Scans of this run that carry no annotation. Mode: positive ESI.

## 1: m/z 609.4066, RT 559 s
strong, >10%: 135.001	158.967	200.952	216.921	226.955	270.974	283.264	336.927	421.237	609.414

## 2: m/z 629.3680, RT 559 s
strong, >10%: 135.005	218.911	226.948	560.499	629.365 | weak, <10%: 158.967	200.948	216.921	423.238	562.513

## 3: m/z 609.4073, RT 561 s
strong, >10%: 135.002	200.952	216.921	226.950	270.975	283.258	609.409 | weak, <10%: 158.966	284.261	606.414

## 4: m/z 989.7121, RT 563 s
strong, >10%: 226.950	989.718 | weak, <10%: 158.964	216.921	270.972	310.924	560.512	561.511	562.513	931.627

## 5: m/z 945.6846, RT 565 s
strong, >10%: 216.918	226.946	945.684 | weak, <10%: 135.002	218.921	270.970	336.920	421.225	560.471	560.509

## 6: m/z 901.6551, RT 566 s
strong, >10%: 158.963	226.948	901.659 | weak, <10%: 216.919	218.920	294.938	362.927	365.141	560.486	561.508

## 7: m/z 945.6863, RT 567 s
strong, >10%: 135.006	216.918	218.915	226.949	270.981	311.006	336.900	560.486	945.688 | weak, <10%: 208.895

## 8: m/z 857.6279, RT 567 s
strong, >10%: 857.629 | weak, <10%: 135.002	158.962	176.066	216.923	226.949	244.974	260.954	336.899	855.188

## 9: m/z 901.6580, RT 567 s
strong, >10%: 158.961	226.950	901.656 | weak, <10%: 200.950	227.200	227.959	294.933	365.133	560.491	561.524

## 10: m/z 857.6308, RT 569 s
strong, >10%: 857.633 | weak, <10%: 135.003	158.964	216.923	226.936	226.956	260.944	421.228	855.195	855.651

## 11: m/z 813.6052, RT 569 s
strong, >10%: 813.608 | weak, <10%: 135.002	158.958	162.049	184.075	218.925	226.944	243.993	270.980	673.630

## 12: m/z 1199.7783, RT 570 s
strong, >10%: 1199.780 | weak, <10%: 788.494	1197.525	1197.591	1197.667	1197.763

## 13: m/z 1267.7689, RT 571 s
strong, >10%: 1199.776	1200.635	1200.775	1201.790	1202.808 | weak, <10%: 1197.744	1199.478	1199.528	1202.719	1267.773

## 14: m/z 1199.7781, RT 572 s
strong, >10%: 1199.776 | weak, <10%: 226.960	294.940	619.319	1180.783	1197.673	1197.755

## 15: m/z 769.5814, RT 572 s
strong, >10%: 769.581 | weak, <10%: 158.967	200.951	218.912	226.953	227.958	234.901	698.637	699.634	700.640

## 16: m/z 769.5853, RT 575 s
strong, >10%: 158.966	216.924	226.948	419.256	698.641	699.636	701.508	769.578 | weak, <10%: 158.949	362.931

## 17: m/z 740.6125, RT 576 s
strong, >10%: 672.621	673.627	674.635 | weak, <10%: 200.950	216.924	674.549

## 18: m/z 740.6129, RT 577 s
strong, >10%: 672.624	673.629	674.635 | weak, <10%: 135.005	200.949	216.927	226.948	672.450	672.524	673.467

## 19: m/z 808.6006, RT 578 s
strong, >10%: 672.629	673.627	674.630 | weak, <10%: 134.999	200.952	226.950	270.988	672.481	673.523

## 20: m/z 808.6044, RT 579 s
strong, >10%: 672.625	673.630	674.644 | weak, <10%: 135.004	216.918	226.953	270.982	674.574

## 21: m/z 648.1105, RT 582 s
strong, >10%: 252.268	264.268	282.276	632.635 | weak, <10%: 265.268	283.280	614.621	633.633

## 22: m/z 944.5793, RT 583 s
strong, >10%: 158.965	226.951	672.636 | weak, <10%: 228.966	270.964	294.912	294.939	336.936	672.555	673.631

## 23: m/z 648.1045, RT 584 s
strong, >10%: 252.270	264.268	265.271	282.278	632.638 | weak, <10%: 283.282	633.628	648.099

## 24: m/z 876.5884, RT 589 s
strong, >10%: 158.964	200.954	226.951	270.980	672.616	673.644 | weak, <10%: 225.122	352.917	559.516	674.638

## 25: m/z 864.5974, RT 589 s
strong, >10%: 216.924	218.906	218.924	226.952	420.884	672.611 | weak, <10%: 270.973	322.885	335.129	454.880

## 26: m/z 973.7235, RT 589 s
strong, >10%: 226.951	362.931	430.917	672.624	673.648	973.723 | weak, <10%: 158.964	227.949	270.979	566.882

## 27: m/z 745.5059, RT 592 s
strong, >10%: 200.948	270.966	336.924	673.564	673.625	674.633	685.436	686.363	686.434	687.446

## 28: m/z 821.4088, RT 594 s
strong, >10%: 685.436	686.434	687.432 | weak, <10%: 157.083	421.213	685.323	688.442

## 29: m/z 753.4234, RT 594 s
strong, >10%: 685.435	686.431	687.440 | weak, <10%: 146.987	216.925	226.952	686.337

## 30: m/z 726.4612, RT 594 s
strong, >10%: 685.433	686.436	687.441

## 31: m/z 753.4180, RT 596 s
strong, >10%: 216.919	226.951	685.438	686.438	687.435 | weak, <10%: 158.957	218.914	352.893	607.396	687.397

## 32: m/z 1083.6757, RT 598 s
strong, >10%: 226.950	421.231	422.234 | weak, <10%: 216.924	421.133	423.227

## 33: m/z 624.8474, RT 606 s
strong, >10%: 158.961	216.923	226.950	393.960	456.000	539.998	622.030	623.037 | weak, <10%: 200.950	421.213

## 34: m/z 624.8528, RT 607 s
strong, >10%: 158.962	216.923	226.949	622.032	623.029 | weak, <10%: 158.934	216.891	218.914	539.986	540.016

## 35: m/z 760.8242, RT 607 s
strong, >10%: 158.965	184.073	216.890	216.920	218.914	226.949	294.939	352.895	421.231 | weak, <10%: 200.950

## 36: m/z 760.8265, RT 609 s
strong, >10%: 158.936	158.965	216.921	218.922	226.950	294.937	352.886 | weak, <10%: 179.134	362.926	421.235

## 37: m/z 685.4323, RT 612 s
strong, >10%: 685.433 | weak, <10%: 135.001	158.967	200.946	216.923	218.918	226.920	226.948	421.209	421.234

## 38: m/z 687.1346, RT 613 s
strong, >10%: 685.433 | weak, <10%: 218.921	226.952	685.532	687.131

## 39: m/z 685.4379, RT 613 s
strong, >10%: 216.920	226.948	685.437 | weak, <10%: 158.960	200.954	218.918	325.209	421.165	421.231	683.459

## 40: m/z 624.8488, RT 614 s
strong, >10%: 158.961	200.949	216.923	218.920	226.950	413.968	421.225	539.984	622.030	623.031

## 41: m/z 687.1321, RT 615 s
strong, >10%: 226.953	685.433	687.126 | weak, <10%: 135.004	158.959	216.924	218.921	270.972	325.210

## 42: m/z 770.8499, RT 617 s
strong, >10%: 158.965	226.951	362.925	430.908 | weak, <10%: 135.000	216.919	294.935

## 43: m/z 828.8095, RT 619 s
strong, >10%: 158.961	216.920	218.912	226.951	270.972	294.945	352.894	362.924	420.890	542.498

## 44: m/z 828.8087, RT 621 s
strong, >10%: 158.962	216.923	218.919	226.950	352.900	362.917 | weak, <10%: 135.000	200.947	284.912	420.874

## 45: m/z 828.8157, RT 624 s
strong, >10%: 158.963	216.923	226.953	352.889	420.881 | weak, <10%: 218.921	270.977	294.938	354.885	430.901

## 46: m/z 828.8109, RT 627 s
strong, >10%: 158.965	200.952	216.924	218.924	226.951	294.941	352.896	354.873	362.926	420.886

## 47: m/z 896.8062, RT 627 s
strong, >10%: 216.928	226.911	226.952	270.978	336.928	352.898	362.927	420.873 | weak, <10%: 135.005	294.938

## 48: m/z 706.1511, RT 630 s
strong, >10%: 158.962	216.920	226.952	362.917 | weak, <10%: 135.003	200.948	227.955	228.951	294.933	430.908

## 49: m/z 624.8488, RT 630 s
strong, >10%: 158.965	216.923	218.920	226.949	421.234	540.001	622.028	623.026 | weak, <10%: 135.004	455.981

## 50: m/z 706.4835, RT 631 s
strong, >10%: 158.963	226.951	294.929	362.922	430.910	706.484 | weak, <10%: 200.949	298.033	336.930	362.896

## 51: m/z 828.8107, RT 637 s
strong, >10%: 158.960	216.922	226.951	352.902	362.926	420.881	542.503 | weak, <10%: 200.948	294.936	430.898

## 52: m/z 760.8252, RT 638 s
strong, >10%: 158.964	216.922	226.952	352.906	421.234 | weak, <10%: 218.922	227.957	270.984	362.922	420.882

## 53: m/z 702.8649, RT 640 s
strong, >10%: 158.963	226.951	362.925 | weak, <10%: 135.003	200.953	227.957	228.952	294.924	430.918

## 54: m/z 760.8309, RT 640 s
strong, >10%: 158.964	200.956	216.921	226.952	270.974	294.940	421.227 | weak, <10%: 218.917	227.950	352.893

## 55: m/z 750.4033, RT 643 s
strong, >10%: 158.965	216.920	226.949	270.972	709.375	710.375	711.374	712.383 | weak, <10%: 421.229	616.565

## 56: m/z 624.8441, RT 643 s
strong, >10%: 158.963	200.946	216.921	218.915	226.951	421.230	477.984	539.994	622.016	623.026

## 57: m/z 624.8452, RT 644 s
strong, >10%: 158.965	200.946	216.925	218.918	226.949	540.007	622.023	623.010	623.040 | weak, <10%: 421.234

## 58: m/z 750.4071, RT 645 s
strong, >10%: 135.002	216.918	226.949	270.971	709.377	710.383	711.382	712.378 | weak, <10%: 362.912	712.309

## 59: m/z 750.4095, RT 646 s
strong, >10%: 135.003	216.922	226.950	270.977	686.635	709.375	710.380	711.379	712.355	712.403

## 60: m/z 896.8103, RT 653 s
strong, >10%: 158.967	216.921	226.952	227.955	294.942	352.891	354.893	362.925	420.878	422.881

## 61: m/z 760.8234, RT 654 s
strong, >10%: 158.963	200.954	216.921	226.949	270.976	421.229 | weak, <10%: 218.905	352.894	354.894	362.926

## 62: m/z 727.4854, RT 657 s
strong, >10%: 226.953	685.432	727.477 | weak, <10%: 134.999	158.953	216.921	270.972	421.241	686.419	687.434

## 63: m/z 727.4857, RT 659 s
strong, >10%: 685.444	686.444	727.477 | weak, <10%: 134.998	158.958	218.919	226.952	474.949	685.357	725.512

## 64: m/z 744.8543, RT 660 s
strong, >10%: 158.962	200.948	226.950	270.974	336.888	336.929	404.916	406.958	474.928	619.531

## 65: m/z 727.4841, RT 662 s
strong, >10%: 226.952	685.445	727.486 | weak, <10%: 120.991	158.967	270.975	421.238	660.589	662.601	686.455

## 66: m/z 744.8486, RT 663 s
strong, >10%: 135.000	158.968	200.953	226.952	270.977	336.929	338.966	362.923	406.938	474.934

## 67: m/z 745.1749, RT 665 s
strong, >10%: 135.002	200.949	226.930	226.954	270.976	336.926	404.892	406.946	421.231	741.509

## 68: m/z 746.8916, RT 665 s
strong, >10%: 134.967	135.004	158.962	200.952	226.948	270.978	336.923	406.963 | weak, <10%: 241.077	337.934

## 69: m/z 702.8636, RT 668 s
strong, >10%: 158.963	226.951	362.928 | weak, <10%: 227.955	294.933	430.918

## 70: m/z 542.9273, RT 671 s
strong, >10%: 135.002	200.953	270.970 | weak, <10%: 134.014	158.960	202.959	226.954	256.265	270.925	283.264

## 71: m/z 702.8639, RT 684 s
strong, >10%: 158.962	226.951	362.921 | weak, <10%: 294.935

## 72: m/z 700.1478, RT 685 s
strong, >10%: 158.965	226.950	362.926	430.915 | weak, <10%: 294.928	430.865

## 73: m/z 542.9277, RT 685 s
strong, >10%: 135.002	200.953	270.987 | weak, <10%: 134.015	134.939	158.966	201.011	226.952	339.149	540.525

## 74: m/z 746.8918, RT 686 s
strong, >10%: 135.003	200.953	226.949	270.978	421.232	474.926	676.619 | weak, <10%: 158.970	271.985	336.916

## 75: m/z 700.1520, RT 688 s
strong, >10%: 158.961	226.952	294.939	362.932 | weak, <10%: 430.910

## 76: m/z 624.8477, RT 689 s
strong, >10%: 135.008	158.964	216.905	226.952	421.227	622.031	623.036 | weak, <10%: 264.268	621.940	622.974

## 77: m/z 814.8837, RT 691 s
strong, >10%: 135.002	158.963	200.956	226.951	270.924	270.978	336.932	362.928	406.954	421.234

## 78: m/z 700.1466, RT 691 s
strong, >10%: 158.963	226.953	362.927 | weak, <10%: 294.938	421.238	430.903

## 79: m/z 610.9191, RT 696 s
strong, >10%: 135.000	158.964	200.924	200.949	270.940	270.980	271.986	283.265 | weak, <10%: 226.948	269.989

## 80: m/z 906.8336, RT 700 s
strong, >10%: 226.951	294.937	362.927	430.907	498.898 | weak, <10%: 158.960	226.898	270.976	355.069	430.855

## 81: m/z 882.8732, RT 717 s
strong, >10%: 135.002	158.959	200.952	226.952	270.978	338.951	362.913	406.952	474.929	540.901

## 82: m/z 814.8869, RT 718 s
strong, >10%: 135.000	200.953	226.949	270.980	362.910	406.957	421.216 | weak, <10%: 271.977	336.918	474.933

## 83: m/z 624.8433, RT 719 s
strong, >10%: 216.925	226.950	270.981	421.240	622.031	623.032 | weak, <10%: 135.005	158.966	226.909	539.980

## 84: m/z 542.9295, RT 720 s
strong, >10%: 135.001	270.979	284.293 | weak, <10%: 132.990	136.006	158.955	200.939	202.979	204.064	256.268

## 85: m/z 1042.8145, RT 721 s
strong, >10%: 226.910	226.948	294.946	362.928	430.918	498.889	566.892	634.887	702.875 | weak, <10%: 498.831

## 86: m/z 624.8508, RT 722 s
strong, >10%: 158.964	216.915	226.952	270.973	421.232	622.032	623.032 | weak, <10%: 135.002	200.950	218.913

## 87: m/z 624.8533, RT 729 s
strong, >10%: 158.963	200.953	216.917	226.950	540.010	621.950	622.029	623.034 | weak, <10%: 218.916	558.023

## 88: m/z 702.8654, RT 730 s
strong, >10%: 158.964	184.072	226.950 | weak, <10%: 200.950	216.908	226.897	227.959	294.939	362.902	362.928

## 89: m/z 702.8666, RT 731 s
strong, >10%: 158.964	184.073	226.951 | weak, <10%: 362.924	430.910

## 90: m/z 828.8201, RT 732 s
strong, >10%: 158.965	184.075	200.953	216.921	226.953	352.897	362.923	420.883	430.905 | weak, <10%: 336.929

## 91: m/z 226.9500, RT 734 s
strong, >10%: 162.992	164.992	172.097 | weak, <10%: 155.967	157.046	163.993	164.943	165.979	172.983	174.989

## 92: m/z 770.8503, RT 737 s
strong, >10%: 158.964	226.951	362.925 | weak, <10%: 227.953	294.938	430.916

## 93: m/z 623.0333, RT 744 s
strong, >10%: 393.970	413.976	415.966	455.988	475.997	477.985	540.004	541.006	558.017	623.034

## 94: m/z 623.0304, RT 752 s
strong, >10%: 393.968	413.976	415.975	455.988	475.996	477.992	540.006	541.009	558.019	623.032

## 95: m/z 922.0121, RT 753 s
strong, >10%: 301.136	922.018 | weak, <10%: 207.948	302.144	456.063	621.996	705.979	746.350	800.002	814.418

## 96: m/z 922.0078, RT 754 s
strong, >10%: 301.141	922.010 | weak, <10%: 338.839	495.341	622.033	646.759	698.579	724.783	751.005	888.534

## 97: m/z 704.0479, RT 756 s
strong, >10%: 184.067	644.012	644.979	645.011 | weak, <10%: 234.909	337.221	515.711	584.075	621.995	622.032

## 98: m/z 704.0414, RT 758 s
strong, >10%: 622.019	644.006	644.956	645.003 | weak, <10%: 170.947	184.066	256.927	429.801	440.904	562.863

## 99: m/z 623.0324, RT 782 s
strong, >10%: 393.970	413.979	415.971	455.986	475.994	477.989	540.006	541.004	558.020	623.031

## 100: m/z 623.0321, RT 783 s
strong, >10%: 331.954	393.971	413.976	415.973	455.985	475.994	477.989	540.006	558.016	623.031

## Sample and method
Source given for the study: animalia
Instrument: maXis
Preparation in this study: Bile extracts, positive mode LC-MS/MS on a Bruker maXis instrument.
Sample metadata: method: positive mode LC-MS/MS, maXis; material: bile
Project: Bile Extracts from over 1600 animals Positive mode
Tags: Bile Acids, Animals, Bile Salts
MassIVE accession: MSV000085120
